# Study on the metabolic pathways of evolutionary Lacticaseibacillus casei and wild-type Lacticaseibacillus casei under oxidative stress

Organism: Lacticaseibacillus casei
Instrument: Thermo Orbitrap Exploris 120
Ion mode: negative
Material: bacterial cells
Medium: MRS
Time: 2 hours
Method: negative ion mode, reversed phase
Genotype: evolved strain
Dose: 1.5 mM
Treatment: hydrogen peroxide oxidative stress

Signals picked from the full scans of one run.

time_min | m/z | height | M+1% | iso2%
2.89 | 751.2916 | 5.0e5 | 34 | -
2.89 | 116.0718 | 4.9e5 | - | -
2.89 | 927.4572 | 4.6e5 | 33 | -
2.89 | 365.1598 | 1.5e6 | 13 | 26
2.90 | 736.2906 | 2.9e6 | 32 | 9
2.90 | 369.2145 | 2.8e6 | 17 | -
2.90 | 101.0244 | 1.8e6 | - | -
2.90 | 302.1360 | 1.5e6 | 17 | -
2.90 | 890.4508 | 1.1e6 | 49 | 13
2.90 | 457.2310 | 8.6e5 | 30 | -
2.90 | 637.2957 | 8.2e5 | 35 | -
2.90 | 359.1574 | 7.9e5 | 25 | -
2.90 | 284.1619 | 6.4e5 | 19 | -
2.90 | 341.1468 | 1.3e6 | 17 | -
2.90 | 582.2896 | 1.2e6 | 30 | -
2.90 | 513.2322 | 9.0e5 | - | -
2.91 | 485.2371 | 2.8e6 | 24 | -
2.91 | 580.2746 | 1.4e6 | 27 | -
2.91 | 341.1831 | 1.4e6 | 15 | -
2.91 | 881.3659 | 1.2e6 | 49 | 16
2.91 | 389.0729 | 9.8e5 | 16 | -
2.91 | 584.2560 | 7.4e5 | 59 | -
2.91 | 941.4355 | 6.9e5 | 52 | 18
2.91 | 445.1941 | 6.6e5 | - | -
2.91 | 316.1518 | 5.6e5 | - | -
2.91 | 491.2368 | 4.5e5 | - | -
2.91 | 699.2770 | 4.1e5 | 76 | -
2.91 | 274.1411 | 2.2e6 | 13 | -
2.91 | 582.3257 | 1.7e6 | 34 | -
2.91 | 568.2746 | 1.4e6 | 24 | -
2.91 | 386.2047 | 8.1e5 | 14 | -
2.91 | 374.1571 | 7.8e5 | 17 | -
2.92 | 722.3966 | 1.8e6 | 35 | 8
2.92 | 344.1830 | 6.8e5 | - | -
2.92 | 217.1196 | 1.8e6 | 9 | -
2.92 | 909.3789 | 1.3e6 | 54 | 19
2.92 | 695.3008 | 1.0e6 | - | -
2.93 | 332.1466 | 1.7e6 | 17 | -
2.93 | 570.2537 | 1.3e6 | 23 | -
2.93 | 657.2862 | 9.0e5 | 31 | -
2.93 | 357.2508 | 8.9e5 | - | -
2.93 | 728.3425 | 6.7e5 | 76 | -
2.93 | 976.4401 | 6.1e5 | 97 | -
2.93 | 318.1673 | 4.6e5 | - | -
2.93 | 320.1022 | 4.3e5 | - | -
2.93 | 752.3229 | 2.3e6 | 36 | 15
2.93 | 330.1676 | 1.1e6 | - | -
2.93 | 538.2279 | 7.1e5 | - | -
2.93 | 326.1361 | 5.6e5 | - | -
2.93 | 310.1776 | 5.1e5 | - | -
2.93 | 825.3316 | 4.9e5 | 80 | -
2.93 | 699.6990 | 4.5e5 | 46 | -
2.94 | 330.2037 | 1.1e6 | 20 | -
2.94 | 853.3704 | 1.0e6 | - | -
2.94 | 493.2423 | 7.9e5 | 24 | -
2.94 | 455.2263 | 6.7e5 | - | -
2.94 | 281.0816 | 6.7e5 | - | -
2.94 | 502.2343 | 5.0e5 | 42 | -
2.94 | 424.1840 | 1.5e6 | 25 | -
2.94 | 371.1938 | 8.4e5 | 15 | -
2.94 | 710.3124 | 8.2e5 | 38 | -
2.94 | 586.2483 | 5.7e5 | 22 | -
2.94 | 544.2268 | 4.4e5 | - | -
2.95 | 497.2732 | 1.3e6 | 29 | -
2.95 | 662.1885 | 9.3e5 | 58 | -
2.95 | 417.1993 | 4.8e5 | - | -
2.95 | 304.1307 | 4.6e5 | - | -
2.95 | 452.2518 | 4.3e5 | - | -
2.95 | 686.3015 | 4.2e5 | 39 | -
2.95 | 688.3533 | 1.0e6 | 31 | -
2.95 | 611.2327 | 6.8e5 | 35 | -
2.95 | 508.1691 | 1.9e6 | 21 | -
2.95 | 365.1468 | 1.2e6 | 20 | -
2.95 | 767.8425 | 7.3e5 | 84 | -
2.95 | 610.3314 | 6.6e5 | 28 | -
2.95 | 624.2643 | 5.9e5 | - | -
2.95 | 651.3477 | 5.8e5 | 27 | -
2.95 | 605.2590 | 5.0e5 | - | -
2.95 | 625.3003 | 4.9e5 | 24 | -
2.95 | 286.1774 | 4.4e5 | - | -
2.95 | 470.2264 | 4.3e5 | - | -
2.96 | 712.3279 | 2.7e6 | 32 | 9
2.96 | 416.1313 | 1.4e6 | - | -
2.96 | 300.1567 | 1.3e6 | - | -
2.96 | 796.3671 | 7.2e5 | - | -
2.96 | 378.1791 | 5.4e5 | - | -
2.96 | 383.2057 | 4.7e5 | - | -
2.96 | 349.0806 | 2.2e6 | 12 | -
2.96 | 398.2046 | 1.1e6 | 20 | -
2.96 | 600.2098 | 7.9e5 | 53 | -
2.96 | 749.3123 | 4.6e5 | 30 | -
2.97 | 227.1039 | 2.6e6 | 11 | -
2.97 | 316.1516 | 1.7e6 | 17 | -
2.97 | 373.1730 | 1.6e6 | 19 | -
2.97 | 288.1567 | 1.3e6 | 15 | -
2.97 | 624.3002 | 1.2e6 | - | -
2.97 | 331.1622 | 4.8e5 | - | -
2.97 | 578.6890 | 1.9e6 | 52 | -
2.97 | 576.2346 | 1.0e6 | 30 | -
2.97 | 754.3205 | 7.5e5 | 82 | -
